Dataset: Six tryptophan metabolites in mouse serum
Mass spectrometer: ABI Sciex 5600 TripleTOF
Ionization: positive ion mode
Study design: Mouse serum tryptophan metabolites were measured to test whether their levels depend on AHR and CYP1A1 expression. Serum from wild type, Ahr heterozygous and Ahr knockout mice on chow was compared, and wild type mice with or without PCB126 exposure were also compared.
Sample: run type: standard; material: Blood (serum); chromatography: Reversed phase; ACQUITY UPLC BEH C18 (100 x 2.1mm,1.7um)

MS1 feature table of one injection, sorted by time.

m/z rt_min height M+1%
392.2289 14.10 1.4e3 -
339.1640 14.10 1.4e3 -
602.3448 14.10 1.2e3 -
126.9618 14.10 1.2e3 -
879.5415 14.10 1.1e3 -
363.1654 14.10 1.1e3 -
143.9586 14.10 1.0e3 -
799.0258 14.10 9.2e2 -
785.5080 14.10 7.6e2 -
880.5695 14.10 7.2e2 -
870.6003 14.14 1.4e3 -
782.0896 14.14 1.2e3 -
926.5356 14.14 1.2e3 -
827.5999 14.14 1.1e3 -
808.4582 14.14 1.1e3 -
418.7492 14.14 8.2e2 -
786.4508 14.14 7.1e2 -
930.5662 14.18 8.4e2 -
362.1732 14.18 7.4e2 -
802.0376 14.18 7.2e2 -
876.5553 14.22 1.4e3 -
980.5678 14.22 1.3e3 -
343.1551 14.22 1.2e3 -
866.5137 14.22 1.1e3 -
433.7521 14.22 8.8e2 -
877.5961 14.22 8.4e2 -
407.7455 14.22 8.2e2 -
905.5549 14.26 1.3e3 -
406.7453 14.26 1.1e3 -
60.0443 14.26 7.4e2 -
403.2743 14.30 1.4e3 -
397.7544 14.30 1.3e3 -
918.5306 14.30 1.2e3 -
732.4395 14.30 1.1e3 -
843.5850 14.30 9.2e2 -
852.6125 14.30 5.7e2 -
315.1769 14.30 4.7e2 -
797.5348 14.34 1.2e3 -
732.4540 14.34 1.1e3 -
648.4224 14.34 1.1e3 -
724.5368 14.34 1.0e3 -
807.0630 14.34 9.4e2 -
794.0578 14.34 8.9e2 -
436.2537 14.34 6.4e2 -
390.2657 14.34 6.3e2 -
783.1038 14.34 5.8e2 -
636.4241 14.38 1.3e3 -
924.5155 14.38 1.1e3 -
398.2545 14.38 1.1e3 -
906.4836 14.38 1.1e3 -
359.2051 14.38 1.0e3 -
898.5084 14.38 9.5e2 -
652.4159 14.38 8.3e2 -
748.5724 14.38 8.0e2 -
796.5153 14.38 6.3e2 -
769.5545 14.38 6.2e2 -
980.5795 14.41 1.5e3 -
499.3157 14.41 1.3e3 -
477.3096 14.41 1.0e3 -
421.7535 14.41 1.0e3 -
885.4986 14.41 8.3e2 -
609.3992 14.41 7.6e2 -
912.5202 14.41 5.4e2 -
705.4470 14.45 1.3e3 -
595.3793 14.45 1.2e3 -
273.1671 14.45 8.5e2 -
813.0409 14.45 8.2e2 -
912.5569 14.45 6.4e2 -
848.5106 14.49 1.4e3 -
994.5527 14.49 8.9e2 -
750.4572 14.49 7.7e2 -
770.5059 14.49 5.5e2 -
309.2281 14.49 5.0e2 -
719.4323 14.53 1.4e3 -
662.4041 14.53 1.4e3 -
698.4024 14.53 1.3e3 -
887.5242 14.53 1.1e3 -
419.2547 14.53 8.8e2 -
922.5553 14.53 7.7e2 -
723.5418 14.53 6.3e2 -
226.1802 14.53 4.1e2 -
928.5594 14.57 9.0e2 -
301.1413 14.61 1.4e3 -
808.4593 14.61 1.1e3 -
797.5831 14.61 1.0e3 -
873.5423 14.61 8.6e2 -
342.2784 14.61 7.2e2 -
755.5392 14.61 5.7e2 -
907.5735 14.61 5.2e2 -
304.1744 14.61 4.2e2 -
879.5426 14.65 1.3e3 -
877.5461 14.65 1.3e3 -
412.2707 14.65 1.1e3 -
726.4333 14.65 1.0e3 -
436.2613 14.65 8.7e2 -
784.4726 14.65 8.5e2 -
686.4004 14.65 8.3e2 -
404.2810 14.65 8.2e2 -
720.4395 14.65 7.3e2 -
865.5843 14.69 9.1e2 -
